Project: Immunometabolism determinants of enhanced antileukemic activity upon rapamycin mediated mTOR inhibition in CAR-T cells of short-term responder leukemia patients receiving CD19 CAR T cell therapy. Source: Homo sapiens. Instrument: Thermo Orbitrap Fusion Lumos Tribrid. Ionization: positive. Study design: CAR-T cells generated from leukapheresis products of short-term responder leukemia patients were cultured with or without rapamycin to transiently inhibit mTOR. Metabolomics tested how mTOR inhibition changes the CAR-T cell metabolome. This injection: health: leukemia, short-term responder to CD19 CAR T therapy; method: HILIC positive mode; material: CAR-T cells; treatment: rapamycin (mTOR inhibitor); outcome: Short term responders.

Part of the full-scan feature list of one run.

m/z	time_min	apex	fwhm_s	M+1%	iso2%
72.8148	1.00	9.0e5	4	-	-
393.0863	1.00	6.1e5	7	-	-
70.9242	1.00	5.3e5	4	-	-
670.4682	1.00	3.5e5	3	-	-
521.1175	1.00	3.5e5	5	-	-
163.5822	1.00	2.4e5	4	-	-
71.0345	1.00	2.2e5	5	-	-
554.1755	1.01	1.1e6	5	54	48
515.3375	1.01	7.5e5	4	36	-
493.2962	1.01	2.4e5	4	-	-
163.5859	1.01	2.3e5	3	-	-
538.1429	1.01	2.3e5	3	-	-
373.0804	1.01	2.3e5	3	-	-
710.3949	1.01	2.0e5	4	-	-
282.0506	1.01	1.7e5	3	-	-
628.1947	1.02	1.2e6	4	51	29
248.0590	1.02	1.2e6	5	-	-
72.7046	1.02	1.1e6	5	-	-
445.1199	1.02	7.9e5	5	39	20
322.0777	1.02	7.4e5	6	-	-
461.3161	1.02	5.9e5	3	-	-
479.2803	1.02	4.9e5	5	-	-
653.5718	1.02	3.7e5	4	-	-
337.0238	1.02	3.4e5	3	-	-
159.3255	1.02	3.0e5	5	-	-
681.6020	1.02	2.9e5	5	-	-
678.3309	1.02	2.7e5	4	-	-
539.2566	1.02	2.5e5	4	-	-
149.0234	1.02	2.0e5	3	-	-
251.0816	1.03	1.4e6	4	-	-
548.3005	1.03	1.1e6	4	26	-
297.0827	1.03	9.3e5	5	20	-
419.2694	1.03	9.1e5	3	-	-
391.2513	1.03	5.9e5	4	-	-
716.6392	1.03	4.7e5	4	-	-
463.1307	1.03	4.3e5	4	-	-
391.2840	1.03	4.0e5	5	-	-
579.1675	1.03	3.0e5	3	-	-
641.3166	1.03	2.9e5	3	-	-
589.3267	1.03	2.8e5	3	-	-
